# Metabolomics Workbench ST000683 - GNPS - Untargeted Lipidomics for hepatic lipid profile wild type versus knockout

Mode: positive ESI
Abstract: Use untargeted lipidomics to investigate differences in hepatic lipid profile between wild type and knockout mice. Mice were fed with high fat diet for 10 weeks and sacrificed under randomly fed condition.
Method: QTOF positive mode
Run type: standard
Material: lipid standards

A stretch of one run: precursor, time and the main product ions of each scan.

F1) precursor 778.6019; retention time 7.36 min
778.6050 999
743.6166 21
720.5566 274
579.5327 490

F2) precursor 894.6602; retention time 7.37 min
894.6678 999
891.8200 25
834.4835 36
785.5920 15
784.5726 24
763.6060 110
762.6127 33
184.0742 18
175.1188 374

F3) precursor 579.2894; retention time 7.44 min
579.2955 150
301.1398 999

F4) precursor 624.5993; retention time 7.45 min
624.5984 999
607.5244 46
311.2962 11
309.2079 66
301.1492 76
59.0636 154

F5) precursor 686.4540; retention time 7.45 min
408.3150 82
391.2835 999
279.1570 443
261.1454 67
205.0840 92
167.0358 86
149.0228 361

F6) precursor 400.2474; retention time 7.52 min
400.2517 945
383.2639 120
382.3016 135
365.3239 103
363.8855 59
347.2363 57
340.3571 145
340.3442 89
339.9763 67
318.1188 41
311.2960 115
311.2885 85
309.2245 54
309.2015 88
238.9453 83
225.1375 46
113.0630 51
88.1134 999
88.0777 50
59.0622 50

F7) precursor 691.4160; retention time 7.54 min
691.4172 339
413.2635 999
301.1403 288

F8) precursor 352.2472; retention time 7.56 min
352.2482 749
334.2355 54
279.1494 98
219.0760 58
86.0970 59
74.0975 999

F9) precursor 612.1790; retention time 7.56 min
612.1829 999
610.2075 27
577.5330 32
577.5034 48
417.0292 27
402.9755 62
401.9808 49
400.9818 42
371.0974 19
357.0691 253
356.0637 87
355.0684 196
328.9567 24
313.2713 37
283.0477 37
282.0472 22
281.0513 65
268.9944 45
266.9930 43
223.0844 26
222.0831 23
221.0860 20

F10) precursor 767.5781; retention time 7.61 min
767.5744 999
685.4302 799
582.5494 41
102.1289 65

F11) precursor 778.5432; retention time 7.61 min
778.5360 999
761.6139 68
743.6149 367
665.4794 64
665.4442 27
664.4830 36
609.4089 61
609.3730 26
579.5452 42
579.5298 51
579.5001 34
553.3282 58
551.3329 25
497.2667 31
473.3350 61
304.2611 209
222.1908 95
221.0477 55
185.0757 43
184.0656 74
116.1427 400
116.0276 51

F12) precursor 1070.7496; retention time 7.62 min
1070.7576 189
680.4766 310
663.4521 999
607.3871 113
551.3284 47

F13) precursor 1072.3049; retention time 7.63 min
1072.3057 999
1037.2684 166
1021.2382 12
665.4598 14
664.4551 16
577.1265 21
519.1362 30
503.1070 73
445.1196 149
429.0883 148
415.0371 13
371.1013 201
355.0698 222
341.0172 67
297.0834 13
281.0504 67
266.9986 24
223.0637 10
221.0837 13

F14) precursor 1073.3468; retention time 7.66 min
1038.2690 990
1022.2484 77
578.1223 82
577.1261 72
520.1379 114
519.1384 93
504.1070 213
503.1032 221
446.1203 402
445.1184 618
430.0884 514
429.0875 567
372.1019 526
371.1007 826
356.0688 526
355.0696 999
342.0172 179
341.0172 293
297.0818 74
282.0536 111
281.0485 350
266.9982 118

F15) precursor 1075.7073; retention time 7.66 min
1075.7031 863
1041.2787 129
685.4333 999
431.0851 67
413.2666 150
373.0956 63
372.0975 53
371.1041 81
357.0677 68
356.0707 60
355.0678 60

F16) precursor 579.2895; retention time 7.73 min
579.2952 171
301.1401 999

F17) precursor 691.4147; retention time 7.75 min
691.4186 340
413.2644 999
301.1411 309

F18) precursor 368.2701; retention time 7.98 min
368.2662 999
351.2287 56
323.3110 88
199.9657 98
90.1200 64
89.1161 438
88.1125 932

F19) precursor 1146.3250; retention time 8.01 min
1146.3265 999
1111.2906 157
1095.2554 12
889.2296 8
651.1426 8
577.1289 13
519.1387 23
503.1049 55
445.1185 120
429.0879 150
415.0355 10
371.1006 156
355.0693 168
341.0174 50
297.0811 10
281.0506 47
266.9990 19
223.0620 8
221.0829 11

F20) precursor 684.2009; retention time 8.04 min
684.2025 999
429.0887 339
400.9854 26
355.0699 144
341.0182 211
295.1027 16
281.0504 40
266.9982 31
221.0843 59
207.0318 34
147.0654 17

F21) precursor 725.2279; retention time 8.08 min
725.2292 999
708.5223 12
665.4663 251
664.8701 21
664.4594 39
663.3287 10
643.5267 59
609.4012 29
608.4099 13
608.3856 19
578.5225 10
553.3311 27
552.3296 10
426.3168 11
413.2641 49
335.1222 72
59.0631 93

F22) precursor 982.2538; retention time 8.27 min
982.2556 999
519.1360 22
503.1063 16
445.1203 97
429.0901 71
415.0396 8
371.1007 142
355.0694 122
341.0173 42
297.0818 14
281.0507 36
266.9988 17
223.0635 9

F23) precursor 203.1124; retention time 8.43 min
203.1102 999
186.1181 104
175.1279 84
173.1082 83
161.1082 123
144.0676 112
143.0842 45
143.0545 689
143.0200 91
142.9745 45
129.1370 58
123.0801 103
112.1206 80
102.9538 51
102.1305 64
102.0922 363
101.9497 77
101.0094 467
84.0798 97
82.9983 639
70.0670 106
60.0470 79

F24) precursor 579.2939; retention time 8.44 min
579.2913 183
301.1403 999

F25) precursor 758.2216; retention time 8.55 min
758.2202 999
503.1070 153
429.0880 105
415.0367 61
355.0685 66
341.0177 90
326.9653 18
295.1026 11
281.0509 192
266.9988 10
221.0835 41
207.0319 18
147.0651 21

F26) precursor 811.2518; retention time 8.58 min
811.2498 999
794.5940 56
794.5303 48
794.5184 40
776.6105 32
751.8120 31
751.6746 23
751.5032 39
751.4514 128
751.1329 23
751.0072 31
712.9603 23
711.3765 30
707.1102 30
689.6658 30
575.5040 20
533.4693 20
510.4108 45
510.4012 32
509.3957 19
421.2326 17
71.0617 128

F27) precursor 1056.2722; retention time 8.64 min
1056.2767 999
519.1375 20
503.1059 15
445.1192 96
429.0882 67
371.1010 140
355.0699 118
341.0180 38
297.0832 10
281.0502 30
266.9990 16
223.0627 6

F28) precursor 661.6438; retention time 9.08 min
661.6465 133
626.6086 999
360.3511 63
346.3381 68

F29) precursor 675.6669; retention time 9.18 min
675.6624 277
658.6400 44
640.6272 999
360.3517 446

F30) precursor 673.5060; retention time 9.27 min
639.6207 58
638.6152 999
358.3373 162

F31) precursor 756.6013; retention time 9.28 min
756.6031 999
696.5815 318
397.2922 21
337.2411 168

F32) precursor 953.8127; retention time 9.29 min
953.8145 186
846.5383 78
675.6631 279
658.6265 44
640.6263 999
360.3426 50
279.1561 250
149.0239 51

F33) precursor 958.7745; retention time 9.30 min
958.7615 515
680.6168 999
301.1396 261

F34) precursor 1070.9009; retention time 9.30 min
1070.8944 783
680.6147 999
413.2642 728

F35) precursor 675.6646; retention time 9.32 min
675.6664 110
640.6273 999
360.3523 162

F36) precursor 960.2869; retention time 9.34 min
960.2841 999
943.7881 101
925.7872 217
925.5850 32
900.7629 31
900.5759 72
900.5214 31
900.5036 44
883.5713 46
682.6287 614
681.6207 728
681.4800 35
680.6243 243
673.5248 55
664.4651 35
302.1432 145
301.1434 224
71.0614 71

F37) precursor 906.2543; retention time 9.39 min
906.2579 999
889.2232 9
503.1042 16
429.0878 152
415.0391 12
400.9889 7
355.0685 102
341.0168 42
295.1014 13
281.0507 37
266.9961 7
221.0818 28
207.0327 8

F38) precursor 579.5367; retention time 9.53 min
579.5322 317
301.1409 999

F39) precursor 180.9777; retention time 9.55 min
180.9767 175
163.1171 81
140.0019 351
139.9686 103
139.9199 58
122.9797 101
121.1214 53
121.0990 82
121.0280 69
117.0552 140
105.0328 65
103.9590 44
99.0417 43
98.9758 999
77.0401 63
71.9556 74
61.0697 80
57.0370 47
54.9876 103

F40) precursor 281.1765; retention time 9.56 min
207.0915 167
206.0887 72
151.0281 999
150.0261 784
149.0225 548

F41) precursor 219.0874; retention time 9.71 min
203.1424 66
159.0321 449
158.9956 187
98.9754 999
54.9880 49

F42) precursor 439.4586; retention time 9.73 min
439.4613 999
422.3668 93
422.2319 124
421.3710 62
398.2988 166
398.2868 136
381.1850 118
380.1096 89
379.2365 265
379.1274 243
357.1452 450
352.3469 57
338.2091 111
327.0762 109
319.0038 81
279.0347 101
261.0537 141
239.1482 117
219.0484 45
161.0726 77
97.0949 60
88.1125 813

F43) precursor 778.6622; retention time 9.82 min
778.6585 912
761.6318 110
743.6196 999
725.6069 113
713.5684 44
473.3283 279
461.2940 62
221.0470 172
193.0148 41

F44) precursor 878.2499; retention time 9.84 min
878.2527 827
504.1036 46
503.1042 116
446.1214 101
445.1185 448
430.0886 69
429.0886 472
415.0341 41
372.1031 123
371.1000 999
356.0711 131
355.0699 965
342.0238 44
341.0175 310
297.0813 166
281.0500 390
266.9986 164
223.0622 155
221.0854 41
207.0295 87

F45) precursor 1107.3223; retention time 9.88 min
1107.3285 999
1089.6763 28
1077.6705 28
1071.9166 19
1069.8129 9
1047.8922 9
1047.7583 53
1047.6935 46
1047.6250 46
1047.5984 113
1047.5143 44
1047.4806 12
1047.4399 28
1047.4103 18
1045.6045 9
1045.5132 28
1000.7763 9
982.2219 27
969.7260 9
71.0609 70
69.0501 7

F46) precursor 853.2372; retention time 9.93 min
853.2301 999
818.6640 12
613.8919 77
612.8853 171
611.8783 13
550.7823 22
549.7791 185
548.7727 294
547.7634 30

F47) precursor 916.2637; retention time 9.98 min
916.2618 999
503.1048 70
447.1174 70
446.1195 117
445.1193 266
431.0857 72
430.0885 112
429.0881 260
373.0995 103
372.1008 215
371.1011 578
357.0679 107
356.0699 208
355.0695 592
342.0181 59
341.0178 184
297.0812 86
282.0520 64
281.0506 242
266.9989 90
223.0630 90
207.0321 45

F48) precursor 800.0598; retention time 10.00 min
800.0599 999
763.8163 7
742.0052 99
699.4931 13
695.8739 5
659.9498 5
549.4866 7
545.4568 5
543.4373 6
392.2880 12
391.2787 6
59.0622 60

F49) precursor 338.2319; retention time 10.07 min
321.3138 119
279.1586 65
279.0952 47
277.9568 90
256.2608 96
205.0892 50
149.0217 43
60.0828 270
60.0656 166
59.0628 999

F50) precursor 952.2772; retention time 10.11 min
952.2720 999
893.6042 84
887.6472 111
875.6121 109
875.5835 107
863.5533 74
845.5415 552
674.6138 90
621.2872 143
519.1483 169
503.0984 103
445.1204 474
430.0947 89
429.0869 391
372.0977 109
371.0995 766
356.0742 76
355.0695 890
341.0223 242
297.0786 133
281.0508 350
223.0594 89

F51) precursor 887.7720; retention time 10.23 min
887.7718 999
827.6658 28
802.6938 19
721.4709 36
615.8982 177
614.8942 150
613.9112 28
613.8802 41
600.8008 19
583.8392 274
582.8372 409
581.8337 157

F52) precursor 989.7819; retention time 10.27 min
989.7799 999
972.6297 67
954.6094 70
954.5853 78
908.5358 215
908.2920 204
907.2863 87
904.7586 429
885.7069 75
520.1288 66
445.1186 221
430.0867 73
429.0858 271
373.0973 91
372.1015 134
371.0999 375
356.0609 73
355.0682 284
342.0180 75
341.0175 200
281.0525 86
221.0854 60

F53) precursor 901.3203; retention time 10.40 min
901.3154 441
884.7743 100
614.8931 89
613.8900 999
612.8843 137
604.5358 254
603.5332 146
602.5196 586
601.5176 354
597.8628 75
596.8550 122

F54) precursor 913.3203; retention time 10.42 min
913.3189 999
613.8906 105
612.8853 229
611.8781 355
610.8719 484
609.8660 544
608.8593 473
607.8533 58

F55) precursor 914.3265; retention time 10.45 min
914.3253 999
613.8908 130
612.8845 286
611.8777 454
610.8722 540
609.8657 491
608.8584 65

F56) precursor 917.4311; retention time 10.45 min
614.8959 181
613.8902 796
612.8841 999
611.8800 236

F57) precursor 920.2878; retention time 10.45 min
616.9029 70
615.8978 999
614.8950 910
613.8920 442
612.8835 44

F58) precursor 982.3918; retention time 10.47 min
982.3774 999
979.1484 51
924.3253 377
924.2932 677
923.3284 225
923.2863 397
922.3321 71
922.3082 243
922.2850 219
88.1127 152

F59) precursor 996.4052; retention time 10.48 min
996.3979 999
936.4663 160
923.3757 119
923.2957 218
914.2644 178
718.6235 35
610.8819 97
102.1262 26

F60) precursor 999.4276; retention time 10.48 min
999.4225 999
981.9106 49
939.7538 36
917.3016 66
917.2611 198
914.2546 71
613.9144 102
613.8895 107
102.1272 45
100.1165 41
